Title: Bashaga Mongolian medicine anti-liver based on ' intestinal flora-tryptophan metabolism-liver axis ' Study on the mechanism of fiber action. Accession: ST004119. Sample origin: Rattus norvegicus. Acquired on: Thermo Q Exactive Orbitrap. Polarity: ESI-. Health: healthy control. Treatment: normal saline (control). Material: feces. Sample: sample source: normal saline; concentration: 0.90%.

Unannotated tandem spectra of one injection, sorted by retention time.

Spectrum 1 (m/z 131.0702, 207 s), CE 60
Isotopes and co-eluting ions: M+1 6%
mz[85.0645] = 100.0, mz[69.0331] = 74.6, mz[131.0703] = 4.3

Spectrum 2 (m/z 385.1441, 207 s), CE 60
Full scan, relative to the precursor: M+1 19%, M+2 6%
mz[80.9637] = 100.0, mz[134.0963] = 22.1, mz[79.9560] = 7.6

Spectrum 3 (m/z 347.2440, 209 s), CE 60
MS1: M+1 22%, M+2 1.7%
mz[61.9869] = 100.0, mz[79.9558] = 54.1, mz[80.9636] = 22.7, mz[96.9585] = 16.6, mz[69.0331] = 13.8, mz[59.0125] = 11.9, mz[293.9321] = 10.7, mz[59.9545] = 9.9, mz[204.9122] = 9.9, mz[245.0646] = 9.9, mz[56.0588] = 9.6, mz[190.8304] = 9.6, mz[175.2221] = 9.3, mz[57.0330] = 9.1, mz[85.0638] = 8.7

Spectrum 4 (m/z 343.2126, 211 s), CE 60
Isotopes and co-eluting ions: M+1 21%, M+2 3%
mz[79.9558] = 100.0, mz[80.9638] = 90.1, mz[242.7384] = 58.6, mz[70.0570] = 56.6, mz[69.0331] = 54.0

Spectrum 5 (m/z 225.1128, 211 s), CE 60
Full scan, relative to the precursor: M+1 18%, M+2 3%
mz[59.0124] = 100.0, mz[61.9869] = 15.9, mz[104.9267] = 13.8, mz[87.9245] = 10.8, mz[79.9559] = 10.3, mz[66.0333] = 9.2, mz[81.9517] = 8.5, mz[172.8819] = 8.3, mz[171.8445] = 7.8, mz[155.0904] = 7.2, mz[60.9074] = 6.9, mz[59.9351] = 6.2

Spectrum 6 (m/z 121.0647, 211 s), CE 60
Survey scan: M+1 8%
mz[119.0491] = 100.0, mz[108.0203] = 98.8, mz[93.0331] = 89.6, mz[92.0252] = 49.4, mz[65.0382] = 46.6, mz[95.0124] = 28.5, mz[106.0410] = 23.7, mz[91.0174] = 22.4, mz[121.0647] = 17.3, mz[105.8491] = 10.4

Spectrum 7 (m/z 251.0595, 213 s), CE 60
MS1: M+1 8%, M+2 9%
mz[80.9637] = 100.0, mz[92.3439] = 5.2, mz[79.9556] = 4.6

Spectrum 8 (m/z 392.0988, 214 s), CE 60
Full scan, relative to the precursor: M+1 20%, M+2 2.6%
mz[61.9869] = 100.0, mz[80.9637] = 12.3, mz[79.9558] = 7.3

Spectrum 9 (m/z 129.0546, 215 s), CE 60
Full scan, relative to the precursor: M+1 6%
mz[92.3428] = 100.0, mz[61.9869] = 64.6, mz[97.6614] = 48.7, mz[71.1794] = 43.8

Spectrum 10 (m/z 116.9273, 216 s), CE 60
mz[99.9244] = 100.0, mz[116.9270] = 21.8, mz[100.9245] = 10.2

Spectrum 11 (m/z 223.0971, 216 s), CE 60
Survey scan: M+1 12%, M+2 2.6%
mz[79.9558] = 100.0, mz[66.0333] = 20.7, mz[81.0330] = 19.2, mz[137.0960] = 18.6, mz[94.0285] = 15.1, mz[65.0673] = 12.9

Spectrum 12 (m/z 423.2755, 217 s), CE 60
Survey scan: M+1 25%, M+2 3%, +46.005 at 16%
mz[59.0124] = 100.0, mz[61.9870] = 43.2, mz[80.9637] = 29.0, mz[79.9558] = 27.0, mz[96.9588] = 20.5, mz[197.7973] = 6.6, mz[423.2760] = 6.3, mz[71.0487] = 6.2, mz[319.1006] = 5.8, mz[207.1238] = 5.7, mz[77.0896] = 5.1, mz[120.1003] = 5.0

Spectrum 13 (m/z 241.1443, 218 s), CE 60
mz[103.9189] = 100.0, mz[61.9870] = 25.8, mz[57.0332] = 8.6

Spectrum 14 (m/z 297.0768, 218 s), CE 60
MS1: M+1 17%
mz[119.0490] = 100.0, mz[117.0333] = 31.3, mz[93.0331] = 30.2, mz[79.9559] = 8.3, mz[89.0381] = 7.4, mz[65.0380] = 4.0

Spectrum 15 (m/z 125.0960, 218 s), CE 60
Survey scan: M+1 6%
mz[92.3405] = 100.0, mz[92.3458] = 78.6, mz[59.5650] = 47.4, mz[66.1451] = 42.8

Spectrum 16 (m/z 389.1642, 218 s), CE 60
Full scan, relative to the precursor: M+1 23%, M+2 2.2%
mz[80.9637] = 100.0, mz[79.9560] = 43.6, mz[61.9868] = 24.5, mz[59.0124] = 5.7, mz[96.9588] = 5.6

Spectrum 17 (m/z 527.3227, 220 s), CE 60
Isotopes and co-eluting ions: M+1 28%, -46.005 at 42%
mz[80.9638] = 100.0, mz[61.9869] = 97.4, mz[79.9558] = 72.4, mz[96.9587] = 13.6, mz[177.8992] = 13.4

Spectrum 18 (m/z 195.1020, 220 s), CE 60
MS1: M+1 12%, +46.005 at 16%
mz[103.9189] = 100.0, mz[135.0803] = 61.3, mz[61.9870] = 27.5, mz[95.0489] = 26.0, mz[80.0253] = 16.0, mz[133.0644] = 8.1

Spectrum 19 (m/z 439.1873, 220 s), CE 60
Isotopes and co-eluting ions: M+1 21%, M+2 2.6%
mz[134.0361] = 100.0, mz[61.9870] = 68.0, mz[135.0441] = 64.9, mz[133.0282] = 34.4, mz[132.0211] = 9.9, mz[119.0491] = 9.5, mz[80.9639] = 8.8, mz[79.9557] = 8.3, mz[120.0443] = 7.4, mz[175.0271] = 6.6, mz[354.9606] = 6.3, mz[161.0598] = 5.8, mz[125.8851] = 5.6, mz[334.8697] = 5.3, mz[195.0484] = 5.2

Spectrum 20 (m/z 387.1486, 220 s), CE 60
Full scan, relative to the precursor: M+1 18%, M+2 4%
mz[79.9559] = 100.0, mz[80.9639] = 31.1, mz[96.9589] = 18.0, mz[61.9868] = 8.2

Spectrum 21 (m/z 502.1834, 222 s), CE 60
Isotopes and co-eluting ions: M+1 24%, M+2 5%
mz[61.9869] = 100.0, mz[96.9586] = 4.6

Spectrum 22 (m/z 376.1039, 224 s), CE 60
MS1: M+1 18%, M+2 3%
mz[61.9870] = 100.0

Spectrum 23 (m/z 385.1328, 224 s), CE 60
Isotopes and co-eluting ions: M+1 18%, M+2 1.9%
mz[79.9560] = 100.0, mz[80.9638] = 27.2, mz[156.9953] = 4.6

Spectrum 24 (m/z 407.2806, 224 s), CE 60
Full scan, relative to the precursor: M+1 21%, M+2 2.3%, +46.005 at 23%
mz[80.9637] = 100.0, mz[61.9870] = 99.4, mz[79.9558] = 60.2, mz[96.9585] = 22.1, mz[96.9853] = 12.3, mz[168.8941] = 10.7, mz[66.9746] = 10.5

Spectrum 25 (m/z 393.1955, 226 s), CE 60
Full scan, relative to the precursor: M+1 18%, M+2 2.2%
mz[79.9559] = 100.0

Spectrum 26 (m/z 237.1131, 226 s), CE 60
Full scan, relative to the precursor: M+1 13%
mz[81.0332] = 100.0, mz[79.9559] = 64.6, mz[96.9586] = 58.6, mz[122.0357] = 44.7, mz[153.9041] = 42.3, mz[96.1189] = 37.8, mz[51.0784] = 34.4, mz[55.9997] = 29.7

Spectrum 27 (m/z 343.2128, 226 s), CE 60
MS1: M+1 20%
mz[80.9637] = 100.0, mz[59.0123] = 51.1, mz[79.9560] = 47.1, mz[57.0331] = 22.9, mz[60.0632] = 21.5

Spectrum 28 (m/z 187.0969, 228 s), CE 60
mz[61.9870] = 100.0, mz[141.8671] = 28.8, mz[159.8773] = 9.0

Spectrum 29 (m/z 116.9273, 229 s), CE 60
mz[99.9244] = 100.0, mz[116.9270] = 17.1, mz[100.9244] = 8.9

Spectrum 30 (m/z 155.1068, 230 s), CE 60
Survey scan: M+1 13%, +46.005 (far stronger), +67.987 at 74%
mz[92.3424] = 100.0, mz[61.9868] = 92.8, mz[77.6998] = 53.0, mz[98.8766] = 48.1, mz[59.9099] = 43.7, mz[65.6500] = 43.6
